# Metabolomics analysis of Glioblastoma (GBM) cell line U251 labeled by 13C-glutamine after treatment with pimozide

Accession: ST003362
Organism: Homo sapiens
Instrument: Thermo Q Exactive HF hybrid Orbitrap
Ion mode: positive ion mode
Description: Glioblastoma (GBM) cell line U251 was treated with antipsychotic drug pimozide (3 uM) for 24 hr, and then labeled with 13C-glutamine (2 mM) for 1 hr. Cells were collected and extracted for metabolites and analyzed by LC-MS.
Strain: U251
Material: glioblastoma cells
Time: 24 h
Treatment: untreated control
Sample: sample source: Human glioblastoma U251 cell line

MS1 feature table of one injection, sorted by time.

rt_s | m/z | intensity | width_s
356 | 480.279 | 2.4e5 | 6
356 | 422.237 | 1.9e5 | 6
356 | 192.069 | 5.0e5 | 3
356 | 199.063 | 2.9e5 | 3
356 | 484.274 | 2.1e5 | 5
356 | 414.232 | 1.7e5 | 3
356 | 410.238 | 2.2e5 | 10
356 | 522.289 | 1.9e5 | 5
356 | 348.200 | 2.1e5 | 19
357 | 130.086 | 3.0e5 | 8
357 | 420.258 | 2.6e5 | 7
357 | 362.216 | 2.4e5 | 8
357 | 580.330 | 1.5e5 | 3
357 | 457.138 | 5.5e5 | 4
357 | 776.415 | 4.8e5 | 3
358 | 777.417 | 1.9e5 | 4
358 | 215.139 | 3.6e5 | 5
358 | 361.125 | 1.7e5 | 5
358 | 287.089 | 1.6e5 | 5
358 | 269.136 | 1.5e5 | 5
358 | 271.115 | 2.7e5 | 5
359 | 345.151 | 2.5e5 | 5
359 | 285.130 | 1.7e5 | 5
359 | 403.193 | 1.6e5 | 4
360 | 130.065 | 3.5e5 | 3
360 | 329.156 | 2.7e5 | 5
360 | 61.040 | 1.5e5 | 7
360 | 112.050 | 2.3e5 | 3
360 | 354.211 | 1.7e5 | 7
360 | 465.222 | 1.5e5 | 2
360 | 227.079 | 8.0e5 | 5
360 | 409.186 | 7.7e5 | 2
360 | 146.060 | 7.6e5 | 3
360 | 144.081 | 4.1e5 | 3
360 | 132.081 | 3.5e5 | 1
360 | 258.108 | 2.2e5 | 3
360 | 453.221 | 1.6e5 | 2
360 | 527.258 | 1.5e5 | 2
360 | 150.055 | 1.0e6 | 7
360 | 159.091 | 9.5e5 | 3
360 | 119.083 | 2.5e5 | 4
360 | 511.263 | 1.5e5 | 2
360 | 431.166 | 1.5e5 | 2
360 | 249.061 | 3.2e5 | 4
360 | 160.075 | 2.0e5 | 3
361 | 140.068 | 3.4e5 | 3
361 | 377.229 | 1.5e5 | 5
362 | 148.769 | 1.4e5 | 1
362 | 478.263 | 2.0e5 | 5
362 | 492.279 | 1.5e5 | 2
363 | 404.226 | 2.5e5 | 6
363 | 554.314 | 1.5e5 | 1
363 | 175.086 | 1.1e6 | 3
363 | 154.084 | 2.6e5 | 2
363 | 422.237 | 1.7e5 | 5
363 | 69.070 | 1.1e6 | 3
363 | 512.306 | 5.3e5 | 5
363 | 353.191 | 4.5e5 | 5
363 | 586.342 | 2.8e5 | 4
363 | 176.065 | 2.4e5 | 2
363 | 529.302 | 2.1e5 | 1
363 | 87.093 | 1.7e5 | 2
363 | 525.306 | 1.5e5 | 1
363 | 101.071 | 9.8e5 | 18
363 | 246.042 | 1.7e5 | 2
363 | 189.086 | 2.8e5 | 4
363 | 469.280 | 1.5e5 | 4
363 | 197.068 | 1.4e5 | 2
364 | 528.300 | 5.6e5 | 4
364 | 468.279 | 4.4e5 | 5
364 | 257.186 | 4.1e5 | 3
364 | 436.253 | 3.9e5 | 6
364 | 350.191 | 3.8e5 | 4
364 | 480.279 | 2.4e5 | 5
364 | 319.222 | 1.7e5 | 4
364 | 451.267 | 1.7e5 | 9
364 | 464.283 | 1.7e5 | 2
364 | 614.334 | 1.5e5 | 3
364 | 378.211 | 1.5e5 | 5
364 | 496.310 | 1.4e5 | 5
364 | 540.300 | 3.6e5 | 4
364 | 273.048 | 3.5e5 | 3
364 | 598.341 | 2.0e5 | 4
364 | 508.310 | 1.9e5 | 3
364 | 484.273 | 1.7e5 | 4
364 | 584.325 | 1.5e5 | 2
364 | 676.369 | 1.4e5 | 3
364 | 454.264 | 1.0e6 | 5
364 | 392.227 | 8.3e5 | 6
364 | 524.306 | 4.0e5 | 5
364 | 257.074 | 2.9e5 | 2
364 | 510.289 | 2.6e5 | 5
364 | 160.042 | 2.6e5 | 5
364 | 602.336 | 2.5e5 | 4
364 | 448.253 | 2.4e5 | 6
364 | 568.330 | 2.3e5 | 5
364 | 542.316 | 2.1e5 | 4
364 | 526.321 | 1.7e5 | 3
364 | 462.268 | 1.4e5 | 4
364 | 466.264 | 7.9e5 | 5
